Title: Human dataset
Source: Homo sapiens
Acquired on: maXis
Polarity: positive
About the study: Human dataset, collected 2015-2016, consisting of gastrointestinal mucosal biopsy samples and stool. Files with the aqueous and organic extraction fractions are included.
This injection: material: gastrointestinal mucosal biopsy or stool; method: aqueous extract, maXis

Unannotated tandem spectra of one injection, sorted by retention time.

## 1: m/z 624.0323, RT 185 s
pic 393.970 / 3 | pic 415.970 / 2 | pic 455.984 / 4 | pic 475.992 / 4 | pic 477.988 / 5 | pic 540.005 / 13 | pic 541.007 / 2 | pic 558.015 / 4 | pic 622.029 / 100 | pic 624.032 / 3.

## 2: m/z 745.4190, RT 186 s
pic 123.995 / 13 | pic 130.072 / 11 | pic 172.105 / 11 | pic 239.158 / 11 | pic 248.140 / 11 | pic 253.160 / 15 | pic 254.159 / 10 | pic 278.134 / 11 | pic 328.228 / 11 | pic 408.262 / 11 | pic 412.899 / 10 | pic 440.063 / 14 | pic 453.287 / 11 | pic 476.526 / 12 | pic 526.660 / 10 | pic 555.323 / 10 | pic 559.288 / 13 | pic 603.018 / 11 | pic 621.962 / 11 | pic 622.031 / 25 | pic 643.990 / 16 | pic 685.977 / 11 | pic 700.994 / 10 | pic 705.980 / 10 | pic 707.001 / 15 | pic 723.002 / 10 | pic 742.307 / 11 | pic 745.418 / 100.

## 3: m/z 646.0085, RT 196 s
pic 101.073 / 9 | pic 233.102 / 9 | pic 255.093 / 10 | pic 295.135 / 9 | pic 313.143 / 10 | pic 326.072 / 11 | pic 339.974 / 17 | pic 350.949 / 8 | pic 361.867 / 11 | pic 401.055 / 10 | pic 402.172 / 9 | pic 452.745 / 10 | pic 453.096 / 9 | pic 460.233 / 10 | pic 475.150 / 13 | pic 491.765 / 11 | pic 506.477 / 9 | pic 508.230 / 8 | pic 514.797 / 10 | pic 523.608 / 9 | pic 524.684 / 9 | pic 557.146 / 9 | pic 577.075 / 9 | pic 579.714 / 10 | pic 596.196 / 9 | pic 622.035 / 10 | pic 640.225 / 9 | pic 644.010 / 100.

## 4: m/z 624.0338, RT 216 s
pic 393.970 / 3 | pic 455.987 / 3 | pic 475.991 / 3 | pic 477.988 / 4 | pic 540.004 / 11 | pic 558.014 / 3 | pic 622.028 / 100.

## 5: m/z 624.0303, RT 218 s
pic 393.970 / 2 | pic 413.976 / 2 | pic 455.986 / 2 | pic 475.991 / 3 | pic 477.988 / 5 | pic 540.005 / 12 | pic 558.015 / 4 | pic 622.028 / 100 | pic 624.033 / 3.

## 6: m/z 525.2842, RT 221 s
pic 104.056 / 5 | pic 120.084 / 7 | pic 129.102 / 6 | pic 139.086 / 4 | pic 178.045 / 4 | pic 195.046 / 4 | pic 195.107 / 4 | pic 201.122 / 5 | pic 202.074 / 4 | pic 203.122 / 7 | pic 209.143 / 7 | pic 235.084 / 4 | pic 245.129 / 4 | pic 264.032 / 4 | pic 306.153 / 4 | pic 315.079 / 4 | pic 339.912 / 4 | pic 344.174 / 4 | pic 344.322 / 4 | pic 415.682 / 4 | pic 422.990 / 5 | pic 453.252 / 4 | pic 455.697 / 5 | pic 468.750 / 4 | pic 469.157 / 4 | pic 476.748 / 4 | pic 489.728 / 5 | pic 525.285 / 100.

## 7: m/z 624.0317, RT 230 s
pic 393.970 / 3 | pic 413.976 / 2 | pic 415.972 / 2 | pic 455.987 / 3 | pic 475.994 / 3 | pic 477.988 / 4 | pic 540.003 / 13 | pic 558.017 / 5 | pic 622.029 / 100 | pic 624.034 / 2.

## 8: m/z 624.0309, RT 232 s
pic 331.951 / 2 | pic 393.970 / 3 | pic 455.985 / 2 | pic 475.994 / 3 | pic 477.989 / 5 | pic 540.004 / 12 | pic 558.015 / 4 | pic 622.029 / 100 | pic 624.030 / 2.

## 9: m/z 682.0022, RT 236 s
pic 129.100 / 18 | pic 131.061 / 7 | pic 155.083 / 8 | pic 159.092 / 14 | pic 180.126 / 8 | pic 187.089 / 10 | pic 213.100 / 8 | pic 355.186 / 8 | pic 359.026 / 8 | pic 376.907 / 7 | pic 384.225 / 8 | pic 385.709 / 7 | pic 387.709 / 10 | pic 429.972 / 8 | pic 437.974 / 8 | pic 478.003 / 8 | pic 488.281 / 11 | pic 497.759 / 8 | pic 512.790 / 9 | pic 540.000 / 9 | pic 558.005 / 10 | pic 577.195 / 9 | pic 594.793 / 8 | pic 599.906 / 9 | pic 611.283 / 7 | pic 622.027 / 100 | pic 623.029 / 17 | pic 636.317 / 10.

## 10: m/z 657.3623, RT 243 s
pic 110.067 / 4 | pic 200.129 / 5 | pic 246.011 / 4 | pic 259.088 / 4 | pic 300.161 / 4 | pic 313.192 / 5 | pic 317.128 / 5 | pic 330.164 / 6 | pic 342.831 / 4 | pic 365.054 / 5 | pic 405.143 / 4 | pic 425.851 / 5 | pic 427.191 / 6 | pic 455.557 / 4 | pic 477.287 / 5 | pic 479.498 / 5 | pic 493.466 / 5 | pic 510.944 / 4 | pic 520.775 / 5 | pic 527.313 / 6 | pic 551.271 / 5 | pic 554.307 / 5 | pic 575.952 / 6 | pic 602.045 / 4 | pic 622.018 / 5 | pic 624.759 / 5 | pic 655.814 / 4 | pic 657.364 / 100.

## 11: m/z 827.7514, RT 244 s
pic 129.063 / 21 | pic 129.102 / 100 | pic 130.106 / 17 | pic 159.075 / 14 | pic 183.147 / 24 | pic 185.094 / 19 | pic 187.071 / 24 | pic 195.078 / 20 | pic 198.121 / 17 | pic 201.088 / 15 | pic 212.142 / 15 | pic 213.088 / 48 | pic 217.083 / 18 | pic 223.109 / 16 | pic 226.117 / 28 | pic 240.138 / 43 | pic 244.127 / 43 | pic 296.126 / 14 | pic 313.187 / 22 | pic 368.150 / 16 | pic 411.178 / 15 | pic 442.228 / 15 | pic 602.322 / 16 | pic 626.275 / 18 | pic 676.592 / 16 | pic 717.290 / 14 | pic 774.146 / 18 | pic 822.404 / 17.

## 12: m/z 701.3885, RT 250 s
pic 112.083 / 8 | pic 116.075 / 7 | pic 127.090 / 12 | pic 129.104 / 6 | pic 183.076 / 6 | pic 228.128 / 6 | pic 373.934 / 7 | pic 385.686 / 7 | pic 386.135 / 6 | pic 388.407 / 6 | pic 399.150 / 6 | pic 419.905 / 6 | pic 464.199 / 6 | pic 479.982 / 6 | pic 488.197 / 7 | pic 491.262 / 7 | pic 502.870 / 7 | pic 516.709 / 7 | pic 540.770 / 6 | pic 544.321 / 7 | pic 602.020 / 7 | pic 602.150 / 7 | pic 622.028 / 11 | pic 641.339 / 6 | pic 644.007 / 29 | pic 645.004 / 10 | pic 650.291 / 6 | pic 701.390 / 100.

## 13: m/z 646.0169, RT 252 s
pic 129.105 / 19 | pic 152.062 / 13 | pic 185.085 / 11 | pic 189.097 / 11 | pic 191.122 / 11 | pic 211.046 / 11 | pic 215.146 / 11 | pic 246.117 / 12 | pic 282.198 / 17 | pic 284.983 / 11 | pic 338.186 / 11 | pic 339.217 / 18 | pic 359.433 / 12 | pic 365.222 / 11 | pic 386.972 / 12 | pic 397.183 / 12 | pic 400.181 / 12 | pic 401.163 / 12 | pic 409.123 / 12 | pic 415.451 / 12 | pic 423.382 / 14 | pic 489.672 / 16 | pic 515.340 / 14 | pic 532.302 / 13 | pic 544.251 / 13 | pic 609.674 / 14 | pic 642.342 / 12 | pic 644.011 / 100.

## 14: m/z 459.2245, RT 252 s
pic 101.067 / 20 | pic 110.070 / 95 | pic 120.081 / 49 | pic 130.086 / 20 | pic 135.071 / 31 | pic 136.076 / 100 | pic 146.059 / 19 | pic 162.099 / 42 | pic 174.094 / 17 | pic 193.100 / 22 | pic 195.086 / 32 | pic 200.104 / 19 | pic 201.125 / 18 | pic 207.122 / 17 | pic 208.128 / 19 | pic 215.109 / 18 | pic 235.119 / 30 | pic 236.114 / 21 | pic 237.122 / 65 | pic 257.145 / 19 | pic 263.105 / 19 | pic 264.111 / 23 | pic 282.123 / 21 | pic 283.143 / 24 | pic 382.173 / 17 | pic 400.155 / 20 | pic 415.214 / 20 | pic 446.206 / 17.

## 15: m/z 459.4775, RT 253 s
pic 93.048 / 14 | pic 110.072 / 82 | pic 119.047 / 14 | pic 120.080 / 32 | pic 121.076 / 14 | pic 122.072 / 22 | pic 129.102 / 13 | pic 136.075 / 100 | pic 137.078 / 21 | pic 145.066 / 14 | pic 147.113 / 12 | pic 166.058 / 22 | pic 174.091 / 17 | pic 192.104 / 15 | pic 200.100 / 13 | pic 207.125 / 28 | pic 217.108 / 18 | pic 225.096 / 16 | pic 228.131 / 13 | pic 235.117 / 47 | pic 237.122 / 34 | pic 285.140 / 20 | pic 364.213 / 16 | pic 382.150 / 17 | pic 386.695 / 13 | pic 400.153 / 22 | pic 432.719 / 13 | pic 453.719 / 13.

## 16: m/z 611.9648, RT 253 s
pic 101.073 / 12 | pic 110.071 / 34 | pic 120.074 / 17 | pic 136.073 / 20 | pic 147.115 / 15 | pic 148.090 / 12 | pic 162.102 / 14 | pic 166.056 / 15 | pic 192.097 / 14 | pic 225.096 / 20 | pic 235.116 / 49 | pic 237.123 / 100 | pic 238.122 / 24 | pic 257.141 / 22 | pic 265.114 / 38 | pic 283.141 / 15 | pic 312.165 / 13 | pic 314.123 / 12 | pic 316.098 / 12 | pic 348.972 / 12 | pic 356.229 / 12 | pic 389.679 / 12 | pic 400.165 / 20 | pic 462.705 / 13 | pic 475.226 / 12 | pic 482.222 / 29 | pic 532.233 / 12 | pic 589.332 / 14.

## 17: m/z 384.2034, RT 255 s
pic 104.996 / 22 | pic 120.082 / 37 | pic 198.077 / 22 | pic 209.995 / 27 | pic 219.099 / 33 | pic 225.171 / 26 | pic 228.991 / 29 | pic 233.068 / 25 | pic 255.128 / 25 | pic 256.927 / 23 | pic 284.933 / 23 | pic 288.982 / 25 | pic 291.987 / 24 | pic 295.194 / 33 | pic 312.910 / 24 | pic 313.208 / 65 | pic 313.837 / 65 | pic 315.207 / 25 | pic 319.198 / 23 | pic 322.145 / 23 | pic 331.211 / 28 | pic 332.217 / 25 | pic 360.188 / 30 | pic 365.203 / 26 | pic 366.771 / 23 | pic 381.705 / 24 | pic 382.203 / 25 | pic 384.206 / 100.

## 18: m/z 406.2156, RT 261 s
pic 81.930 / 16 | pic 98.950 / 11 | pic 112.990 / 12 | pic 120.077 / 13 | pic 123.949 / 13 | pic 141.008 / 12 | pic 147.077 / 13 | pic 152.042 / 13 | pic 164.982 / 13 | pic 165.005 / 13 | pic 173.046 / 12 | pic 201.119 / 12 | pic 210.050 / 13 | pic 230.956 / 12 | pic 232.881 / 12 | pic 249.111 / 16 | pic 253.088 / 15 | pic 284.138 / 13 | pic 297.310 / 11 | pic 301.124 / 12 | pic 321.209 / 22 | pic 323.232 / 12 | pic 328.052 / 11 | pic 337.199 / 24 | pic 339.217 / 17 | pic 355.216 / 11 | pic 360.222 / 14 | pic 406.215 / 100.

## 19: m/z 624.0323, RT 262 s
pic 393.970 / 4 | pic 455.986 / 3 | pic 475.992 / 2 | pic 477.989 / 6 | pic 540.005 / 12 | pic 558.016 / 4 | pic 622.029 / 100 | pic 624.031 / 2.

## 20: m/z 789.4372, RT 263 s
pic 102.052 / 15 | pic 110.075 / 16 | pic 141.100 / 16 | pic 213.119 / 15 | pic 246.086 / 19 | pic 345.050 / 15 | pic 357.990 / 17 | pic 471.906 / 17 | pic 479.281 / 15 | pic 489.024 / 17 | pic 508.522 / 18 | pic 564.262 / 15 | pic 582.010 / 16 | pic 582.106 / 16 | pic 582.865 / 15 | pic 606.014 / 15 | pic 618.295 / 15 | pic 622.014 / 20 | pic 635.270 / 15 | pic 667.851 / 18 | pic 672.080 / 16 | pic 678.976 / 15 | pic 706.014 / 18 | pic 738.435 / 17 | pic 762.895 / 17 | pic 762.961 / 16 | pic 765.299 / 16 | pic 789.447 / 100.

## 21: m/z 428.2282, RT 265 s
pic 111.040 / 11 | pic 133.085 / 9 | pic 157.979 / 9 | pic 177.128 / 9 | pic 183.148 / 12 | pic 185.128 / 9 | pic 187.004 / 9 | pic 193.064 / 10 | pic 205.098 / 9 | pic 215.920 / 9 | pic 234.070 / 9 | pic 240.076 / 15 | pic 240.113 / 9 | pic 242.112 / 9 | pic 243.123 / 9 | pic 249.834 / 9 | pic 268.106 / 10 | pic 295.193 / 21 | pic 299.941 / 11 | pic 304.703 / 9 | pic 314.324 / 9 | pic 323.096 / 9 | pic 347.138 / 9 | pic 369.169 / 10 | pic 378.981 / 9 | pic 403.239 / 11 | pic 409.211 / 10 | pic 428.229 / 100.

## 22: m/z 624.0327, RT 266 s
pic 393.969 / 3 | pic 413.974 / 2 | pic 415.970 / 2 | pic 455.989 / 3 | pic 475.991 / 3 | pic 477.988 / 5 | pic 540.005 / 13 | pic 558.014 / 5 | pic 622.028 / 100 | pic 624.033 / 2.

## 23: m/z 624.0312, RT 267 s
pic 331.952 / 2 | pic 393.971 / 3 | pic 455.986 / 3 | pic 475.994 / 3 | pic 477.990 / 6 | pic 540.005 / 12 | pic 558.015 / 5 | pic 622.028 / 100 | pic 624.032 / 2.

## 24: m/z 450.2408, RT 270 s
pic 120.082 / 8 | pic 132.017 / 7 | pic 143.084 / 8 | pic 144.073 / 7 | pic 174.069 / 7 | pic 195.155 / 8 | pic 203.023 / 7 | pic 225.117 / 8 | pic 227.098 / 8 | pic 233.069 / 11 | pic 235.204 / 9 | pic 249.023 / 10 | pic 259.120 / 9 | pic 272.136 / 8 | pic 277.089 / 7 | pic 290.961 / 8 | pic 313.943 / 7 | pic 318.871 / 9 | pic 323.233 / 7 | pic 330.895 / 7 | pic 337.326 / 8 | pic 341.234 / 12 | pic 359.240 / 13 | pic 409.179 / 9 | pic 424.231 / 7 | pic 443.422 / 8 | pic 448.241 / 13 | pic 450.243 / 100.

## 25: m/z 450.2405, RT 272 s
pic 98.973 / 11 | pic 124.988 / 11 | pic 127.088 / 10 | pic 159.092 / 11 | pic 169.020 / 10 | pic 184.030 / 10 | pic 187.105 / 11 | pic 202.136 / 11 | pic 205.087 / 11 | pic 209.140 / 12 | pic 226.145 / 12 | pic 228.146 / 11 | pic 233.075 / 11 | pic 254.861 / 11 | pic 264.129 / 10 | pic 270.182 / 11 | pic 278.095 / 11 | pic 307.938 / 11 | pic 323.218 / 11 | pic 324.167 / 11 | pic 340.143 / 11 | pic 341.236 / 15 | pic 369.827 / 11 | pic 385.139 / 11 | pic 391.870 / 13 | pic 425.732 / 11 | pic 448.242 / 10 | pic 450.241 / 100.

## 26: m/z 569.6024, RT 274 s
pic 101.071 / 12 | pic 110.072 / 38 | pic 118.084 / 12 | pic 120.080 / 30 | pic 135.071 / 28 | pic 136.076 / 46 | pic 138.065 / 12 | pic 166.061 / 31 | pic 183.113 / 12 | pic 193.110 / 15 | pic 197.100 / 16 | pic 207.124 / 35 | pic 229.115 / 28 | pic 235.116 / 61 | pic 236.119 / 13 | pic 237.122 / 100 | pic 238.123 / 18 | pic 265.114 / 34 | pic 283.142 / 13 | pic 300.155 / 12 | pic 387.175 / 16 | pic 446.211 / 14 | pic 463.221 / 15 | pic 497.208 / 14 | pic 498.233 / 13 | pic 516.238 / 12 | pic 527.251 / 11 | pic 530.262 / 14.

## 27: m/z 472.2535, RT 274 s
pic 93.050 / 7 | pic 107.015 / 8 | pic 127.001 / 6 | pic 129.104 / 6 | pic 151.038 / 7 | pic 156.101 / 7 | pic 156.811 / 6 | pic 158.906 / 6 | pic 166.086 / 7 | pic 189.051 / 9 | pic 205.039 / 6 | pic 205.093 / 6 | pic 209.932 / 7 | pic 236.075 / 7 | pic 281.961 / 6 | pic 291.039 / 7 | pic 318.956 / 6 | pic 320.893 / 6 | pic 322.067 / 7 | pic 328.661 / 6 | pic 331.184 / 6 | pic 397.453 / 8 | pic 414.749 / 6 | pic 447.202 / 6 | pic 469.075 / 6 | pic 469.244 / 9 | pic 469.741 / 22 | pic 472.255 / 100.

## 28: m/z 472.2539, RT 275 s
pic 144.077 / 9 | pic 145.014 / 5 | pic 177.114 / 5 | pic 226.121 / 5 | pic 229.106 / 5 | pic 252.000 / 5 | pic 256.150 / 4 | pic 280.156 / 5 | pic 307.216 / 5 | pic 314.066 / 5 | pic 321.000 / 6 | pic 330.978 / 5 | pic 337.208 / 6 | pic 344.891 / 5 | pic 355.036 / 4 | pic 361.171 / 5 | pic 363.190 / 5 | pic 365.165 / 5 | pic 380.944 / 4 | pic 416.409 / 5 | pic 438.495 / 5 | pic 446.125 / 5 | pic 449.773 / 6 | pic 451.251 / 5 | pic 456.522 / 5 | pic 469.244 / 9 | pic 469.762 / 8 | pic 472.258 / 100.

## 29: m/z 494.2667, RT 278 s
pic 52.971 / 4 | pic 110.067 / 4 | pic 130.049 / 4 | pic 133.086 / 6 | pic 144.059 / 4 | pic 144.078 / 4 | pic 157.126 / 5 | pic 159.087 / 3 | pic 177.014 / 4 | pic 212.913 / 3 | pic 213.139 / 4 | pic 215.137 / 4 | pic 232.896 / 4 | pic 281.941 / 4 | pic 295.193 / 3 | pic 297.804 / 3 | pic 301.138 / 3 | pic 305.019 / 4 | pic 331.177 / 4 | pic 347.164 / 4 | pic 362.212 / 4 | pic 382.184 / 4 | pic 391.165 / 3 | pic 467.249 / 4 | pic 482.344 / 4 | pic 491.261 / 9 | pic 491.764 / 8 | pic 494.267 / 100.

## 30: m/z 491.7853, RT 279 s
pic 111.040 / 79 | pic 113.062 / 71 | pic 120.051 / 71 | pic 165.048 / 72 | pic 181.011 / 74 | pic 195.010 / 82 | pic 196.085 / 78 | pic 201.125 / 71 | pic 211.073 / 70 | pic 215.099 / 74 | pic 219.942 / 73 | pic 221.129 / 74 | pic 227.101 / 84 | pic 228.140 / 75 | pic 240.116 / 84 | pic 262.126 / 100 | pic 271.133 / 89 | pic 277.102 / 100 | pic 285.895 / 78 | pic 293.135 / 72 | pic 306.689 / 82 | pic 311.199 / 78 | pic 336.957 / 72 | pic 341.675 / 78 | pic 382.900 / 71 | pic 386.855 / 73 | pic 438.116 / 70 | pic 470.192 / 88.

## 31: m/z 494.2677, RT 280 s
pic 129.107 / 5 | pic 144.075 / 6 | pic 166.083 / 6 | pic 214.093 / 6 | pic 214.163 / 6 | pic 218.096 / 7 | pic 219.990 / 6 | pic 223.138 / 5 | pic 226.160 / 5 | pic 240.109 / 6 | pic 249.074 / 5 | pic 297.938 / 5 | pic 298.911 / 6 | pic 303.107 / 7 | pic 304.723 / 7 | pic 320.886 / 6 | pic 327.151 / 7 | pic 333.216 / 6 | pic 341.179 / 6 | pic 355.948 / 5 | pic 373.407 / 6 | pic 400.175 / 5 | pic 417.059 / 7 | pic 463.248 / 5 | pic 491.265 / 5 | pic 491.762 / 16 | pic 492.245 / 6 | pic 494.268 / 100.

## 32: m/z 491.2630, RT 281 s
pic 100.987 / 54 | pic 120.077 / 67 | pic 166.062 / 56 | pic 175.128 / 59 | pic 213.096 / 56 | pic 226.083 / 55 | pic 226.891 / 56 | pic 228.176 / 55 | pic 229.846 / 60 | pic 229.965 / 56 | pic 244.982 / 54 | pic 262.908 / 54 | pic 278.098 / 61 | pic 284.124 / 61 | pic 288.113 / 54 | pic 311.139 / 60 | pic 326.248 / 57 | pic 348.998 / 60 | pic 366.143 / 100 | pic 372.811 / 56 | pic 373.664 / 59 | pic 384.104 / 56 | pic 390.150 / 58 | pic 393.215 / 54 | pic 413.701 / 56 | pic 442.157 / 56 | pic 469.234 / 77 | pic 477.809 / 63.

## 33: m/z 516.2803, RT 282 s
pic 111.044 / 3 | pic 120.049 / 3 | pic 120.084 / 5 | pic 129.102 / 5 | pic 139.056 / 3 | pic 154.098 / 3 | pic 177.112 / 3 | pic 195.091 / 3 | pic 195.113 / 3 | pic 202.955 / 3 | pic 211.986 / 3 | pic 245.971 / 3 | pic 256.207 / 3 | pic 257.968 / 3 | pic 258.915 / 3 | pic 262.128 / 3 | pic 275.895 / 3 | pic 284.146 / 3 | pic 358.054 / 3 | pic 370.084 / 3 | pic 376.088 / 3 | pic 386.984 / 3 | pic 393.136 / 3 | pic 401.219 / 3 | pic 446.937 / 3 | pic 513.275 / 3 | pic 513.781 / 3 | pic 516.280 / 100.

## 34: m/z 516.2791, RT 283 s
pic 110.070 / 4 | pic 111.080 / 4 | pic 129.029 / 4 | pic 129.100 / 6 | pic 133.088 / 6 | pic 136.052 / 4 | pic 169.133 / 4 | pic 182.099 / 4 | pic 186.131 / 4 | pic 196.085 / 4 | pic 199.182 / 4 | pic 218.096 / 4 | pic 223.156 / 4 | pic 226.112 / 4 | pic 253.120 / 4 | pic 262.124 / 4 | pic 277.919 / 4 | pic 328.113 / 5 | pic 332.022 / 5 | pic 337.970 / 4 | pic 386.389 / 4 | pic 410.388 / 5 | pic 430.773 / 4 | pic 486.923 / 4 | pic 513.265 / 7 | pic 513.774 / 10 | pic 514.290 / 6 | pic 516.280 / 100.

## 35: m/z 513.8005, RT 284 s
pic 120.084 / 66 | pic 173.111 / 70 | pic 188.102 / 65 | pic 188.870 / 74 | pic 198.102 / 64 | pic 200.039 / 65 | pic 218.093 / 65 | pic 221.160 / 66 | pic 233.065 / 64 | pic 242.100 / 76 | pic 242.181 / 71 | pic 245.213 / 64 | pic 262.132 / 69 | pic 265.179 / 69 | pic 270.147 / 80 | pic 283.179 / 65 | pic 315.178 / 66 | pic 330.895 / 66 | pic 337.297 / 68 | pic 344.924 / 71 | pic 353.897 / 66 | pic 371.398 / 65 | pic 382.908 / 100 | pic 388.830 / 66 | pic 393.205 / 73 | pic 397.068 / 70 | pic 423.133 / 78 | pic 451.996 / 93.

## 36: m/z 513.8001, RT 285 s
pic 110.067 / 85 | pic 120.023 / 75 | pic 124.079 / 96 | pic 131.070 / 81 | pic 204.930 / 100 | pic 219.137 / 81 | pic 234.067 / 79 | pic 238.125 / 71 | pic 239.112 / 83 | pic 241.100 / 72 | pic 273.120 / 83 | pic 284.139 / 97 | pic 312.949 / 78 | pic 341.142 / 96 | pic 351.949 / 81 | pic 365.811 / 81 | pic 382.269 / 71 | pic 389.761 / 72 | pic 403.478 / 79 | pic 422.159 / 97 | pic 422.801 / 83 | pic 434.034 / 74 | pic 449.220 / 78 | pic 457.223 / 78 | pic 467.085 / 92 | pic 469.708 / 87 | pic 491.241 / 74 | pic 497.209 / 83.

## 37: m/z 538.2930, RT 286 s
pic 104.056 / 2 | pic 120.081 / 3 | pic 136.070 / 3 | pic 144.077 / 4 | pic 157.055 / 2 | pic 171.106 / 2 | pic 174.071 / 2 | pic 177.114 / 2 | pic 182.095 / 3 | pic 188.105 / 3 | pic 201.116 / 2 | pic 210.111 / 2 | pic 226.157 / 4 | pic 262.126 / 2 | pic 277.093 / 3 | pic 319.383 / 2 | pic 367.065 / 3 | pic 401.177 / 2 | pic 416.173 / 3 | pic 443.083 / 3 | pic 460.220 / 2 | pic 496.184 / 2 | pic 505.264 / 2 | pic 513.777 / 2 | pic 518.842 / 3 | pic 535.289 / 5 | pic 535.789 / 4 | pic 538.291 / 100.

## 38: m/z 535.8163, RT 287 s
pic 120.080 / 100 | pic 129.103 / 42 | pic 144.080 / 47 | pic 156.074 / 42 | pic 188.102 / 47 | pic 189.041 / 44 | pic 218.106 / 43 | pic 221.148 / 49 | pic 226.148 / 44 | pic 235.085 / 49 | pic 251.128 / 66 | pic 252.121 / 44 | pic 277.097 / 49 | pic 283.165 / 42 | pic 286.973 / 45 | pic 297.677 / 42 | pic 301.117 / 46 | pic 304.327 / 61 | pic 306.989 / 44 | pic 310.101 / 44 | pic 328.156 / 45 | pic 329.990 / 43 | pic 400.235 / 53 | pic 446.265 / 48 | pic 453.673 / 45 | pic 487.581 / 53 | pic 513.791 / 44 | pic 514.269 / 84.

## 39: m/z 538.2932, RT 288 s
pic 101.071 / 6 | pic 110.071 / 6 | pic 123.984 / 6 | pic 129.098 / 5 | pic 133.086 / 5 | pic 155.102 / 7 | pic 159.071 / 5 | pic 177.109 / 10 | pic 193.119 / 5 | pic 250.988 / 5 | pic 251.114 / 8 | pic 301.909 / 6 | pic 306.156 / 5 | pic 306.895 / 6 | pic 335.005 / 6 | pic 337.005 / 6 | pic 345.146 / 5 | pic 362.890 / 5 | pic 383.422 / 7 | pic 394.214 / 6 | pic 447.255 / 6 | pic 507.253 / 6 | pic 514.784 / 6 | pic 534.214 / 5 | pic 535.285 / 8 | pic 535.789 / 16 | pic 536.281 / 5 | pic 538.291 / 100.

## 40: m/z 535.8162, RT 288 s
pic 102.068 / 88 | pic 110.069 / 72 | pic 124.082 / 81 | pic 129.098 / 78 | pic 144.078 / 88 | pic 172.991 / 88 | pic 188.105 / 74 | pic 215.105 / 84 | pic 219.120 / 83 | pic 239.965 / 74 | pic 248.160 / 100 | pic 256.114 / 72 | pic 288.827 / 76 | pic 296.151 / 76 | pic 299.806 / 76 | pic 312.151 / 72 | pic 312.214 / 72 | pic 319.301 / 75 | pic 322.045 / 90 | pic 375.174 / 75 | pic 402.923 / 77 | pic 403.886 / 81 | pic 404.655 / 74 | pic 417.160 / 81 | pic 444.403 / 78 | pic 447.255 / 74 | pic 492.785 / 76 | pic 505.783 / 74.

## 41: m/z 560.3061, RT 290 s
pic 110.072 / 5 | pic 120.078 / 3 | pic 133.086 / 5 | pic 143.079 / 3 | pic 145.078 / 3 | pic 149.012 / 3 | pic 151.077 / 3 | pic 189.043 / 3 | pic 229.121 / 2 | pic 231.114 / 3 | pic 242.943 / 3 | pic 277.057 / 3 | pic 287.148 / 3 | pic 343.239 / 4 | pic 356.876 / 3 | pic 391.177 / 3 | pic 418.137 / 3 | pic 467.189 / 3 | pic 469.834 / 3 | pic 470.212 / 3 | pic 481.023 / 3 | pic 484.948 / 3 | pic 511.295 / 3 | pic 515.236 / 3 | pic 540.021 / 4 | pic 553.277 / 3 | pic 557.295 / 5 | pic 560.305 / 100.

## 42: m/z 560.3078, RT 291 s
pic 107.048 / 3 | pic 110.071 / 3 | pic 124.082 / 3 | pic 129.100 / 3 | pic 144.075 / 3 | pic 155.081 / 5 | pic 159.072 / 3 | pic 166.066 / 3 | pic 186.129 / 3 | pic 188.068 / 6 | pic 248.123 / 3 | pic 248.220 / 3 | pic 283.842 / 3 | pic 298.182 / 3 | pic 316.948 / 3 | pic 323.884 / 3 | pic 343.399 / 3 | pic 370.306 / 3 | pic 378.156 / 3 | pic 394.099 / 3 | pic 423.284 / 3 | pic 473.235 / 4 | pic 535.797 / 3 | pic 540.266 / 3 | pic 557.292 / 3 | pic 557.808 / 6 | pic 558.298 / 7 | pic 560.307 / 100.

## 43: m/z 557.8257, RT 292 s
pic 115.090 / 32 | pic 132.100 / 30 | pic 159.092 / 30 | pic 159.114 / 39 | pic 166.093 / 35 | pic 186.922 / 31 | pic 188.069 / 100 | pic 201.122 / 30 | pic 210.154 / 29 | pic 213.083 / 36 | pic 221.137 / 55 | pic 229.112 / 30 | pic 262.956 / 31 | pic 267.100 / 30 | pic 268.131 / 33 | pic 269.108 / 29 | pic 286.194 / 30 | pic 324.930 / 30 | pic 344.255 / 35 | pic 350.230 / 37 | pic 357.719 / 30 | pic 381.748 / 35 | pic 382.951 / 30 | pic 416.998 / 33 | pic 430.988 / 31 | pic 464.465 / 33 | pic 488.201 / 33 | pic 551.809 / 30.

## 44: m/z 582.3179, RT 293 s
pic 110.070 / 4 | pic 144.076 / 3 | pic 157.107 / 3 | pic 166.088 / 5 | pic 177.111 / 5 | pic 187.110 / 3 | pic 188.108 / 3 | pic 206.998 / 3 | pic 210.974 / 3 | pic 265.169 / 3 | pic 269.157 / 3 | pic 293.070 / 4 | pic 310.002 / 3 | pic 316.838 / 3 | pic 320.123 / 3 | pic 368.844 / 3 | pic 415.281 / 3 | pic 441.664 / 3 | pic 480.226 / 4 | pic 505.949 / 3 | pic 511.295 / 3 | pic 514.992 / 3 | pic 525.295 / 3 | pic 549.231 / 3 | pic 558.018 / 5 | pic 566.524 / 3 | pic 579.315 / 6 | pic 582.320 / 100.

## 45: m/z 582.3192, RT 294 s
pic 101.107 / 3 | pic 133.081 / 7 | pic 144.074 / 3 | pic 155.115 / 3 | pic 188.101 / 5 | pic 305.081 / 3 | pic 311.947 / 3 | pic 313.206 / 3 | pic 322.163 / 3 | pic 328.924 / 3 | pic 361.814 / 3 | pic 367.267 / 3 | pic 371.870 / 3 | pic 418.959 / 3 | pic 465.534 / 3 | pic 473.490 / 3 | pic 475.994 / 4 | pic 526.253 / 3 | pic 539.304 / 3 | pic 558.005 / 5 | pic 558.031 / 5 | pic 566.633 / 3 | pic 569.755 / 3 | pic 579.797 / 5 | pic 579.839 / 4 | pic 580.325 / 5 | pic 580.642 / 3 | pic 582.320 / 100.

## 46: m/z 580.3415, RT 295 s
pic 112.106 / 47 | pic 116.070 / 54 | pic 129.101 / 52 | pic 134.083 / 56 | pic 144.075 / 48 | pic 166.092 / 47 | pic 176.075 / 49 | pic 183.151 / 100 | pic 186.128 / 47 | pic 240.106 / 54 | pic 240.968 / 57 | pic 262.141 / 48 | pic 283.189 / 50 | pic 292.709 / 50 | pic 346.386 / 62 | pic 368.962 / 47 | pic 400.111 / 52 | pic 412.972 / 51 | pic 423.223 / 65 | pic 424.928 / 49 | pic 436.085 / 49 | pic 460.280 / 61 | pic 471.232 / 64 | pic 501.688 / 57 | pic 542.813 / 62 | pic 557.277 / 54 | pic 559.295 / 57 | pic 580.345 / 51.

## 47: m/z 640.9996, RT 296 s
pic 110.070 / 27 | pic 115.088 / 34 | pic 190.070 / 32 | pic 199.113 / 35 | pic 215.140 / 48 | pic 242.150 / 30 | pic 244.157 / 32 | pic 308.089 / 28 | pic 310.995 / 30 | pic 316.993 / 28 | pic 329.990 / 30 | pic 344.163 / 35 | pic 374.927 / 27 | pic 411.489 / 31 | pic 420.484 / 31 | pic 443.372 / 27 | pic 487.247 / 31 | pic 502.263 / 29 | pic 529.276 / 27 | pic 530.815 / 32 | pic 559.940 / 32 | pic 562.007 / 32 | pic 587.322 / 35 | pic 602.016 / 100 | pic 602.075 / 31 | pic 603.036 / 29 | pic 606.759 / 31 | pic 621.630 / 36.

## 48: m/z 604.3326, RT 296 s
pic 125.066 / 5 | pic 130.108 / 4 | pic 156.077 / 4 | pic 166.085 / 10 | pic 179.131 / 4 | pic 185.133 / 4 | pic 221.121 / 4 | pic 235.094 / 4 | pic 237.114 / 8 | pic 265.104 / 5 | pic 327.003 / 4 | pic 355.194 / 5 | pic 359.950 / 4 | pic 372.192 / 5 | pic 393.850 / 5 | pic 397.675 / 7 | pic 405.496 / 4 | pic 457.692 / 5 | pic 481.134 / 4 | pic 483.239 / 5 | pic 491.902 / 4 | pic 499.097 / 4 | pic 557.029 / 5 | pic 563.591 / 5 | pic 583.182 / 5 | pic 601.331 / 7 | pic 601.830 / 8 | pic 604.332 / 100.

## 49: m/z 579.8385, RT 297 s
pic 102.066 / 27 | pic 112.923 / 26 | pic 129.102 / 35 | pic 133.084 / 100 | pic 144.078 / 32 | pic 150.999 / 29 | pic 155.085 / 27 | pic 161.058 / 26 | pic 177.111 / 48 | pic 199.128 / 27 | pic 213.096 / 25 | pic 225.057 / 30 | pic 225.096 / 27 | pic 253.174 / 28 | pic 257.137 / 27 | pic 258.087 / 25 | pic 273.125 / 27 | pic 274.977 / 28 | pic 279.164 / 31 | pic 282.208 / 27 | pic 412.891 / 34 | pic 415.053 / 29 | pic 415.382 / 26 | pic 424.472 / 32 | pic 453.016 / 26 | pic 548.820 / 27 | pic 557.804 / 30 | pic 561.227 / 27.

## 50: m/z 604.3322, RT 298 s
pic 110.069 / 3 | pic 129.102 / 3 | pic 133.083 / 4 | pic 156.076 / 3 | pic 159.080 / 3 | pic 166.093 / 3 | pic 177.114 / 4 | pic 188.105 / 3 | pic 219.131 / 3 | pic 221.146 / 3 | pic 229.107 / 3 | pic 242.023 / 3 | pic 296.018 / 2 | pic 297.142 / 3 | pic 315.157 / 3 | pic 333.339 / 3 | pic 401.176 / 3 | pic 427.167 / 3 | pic 432.684 / 3 | pic 458.556 / 3 | pic 474.899 / 3 | pic 488.689 / 3 | pic 511.184 / 3 | pic 567.799 / 3 | pic 579.300 / 3 | pic 601.333 / 5 | pic 602.334 / 3 | pic 604.331 / 100.

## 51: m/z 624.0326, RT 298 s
pic 393.970 / 3 | pic 413.978 / 2 | pic 455.987 / 2 | pic 475.992 / 3 | pic 477.986 / 4 | pic 540.005 / 11 | pic 541.011 / 2 | pic 558.015 / 3 | pic 622.028 / 100 | pic 624.032 / 2.
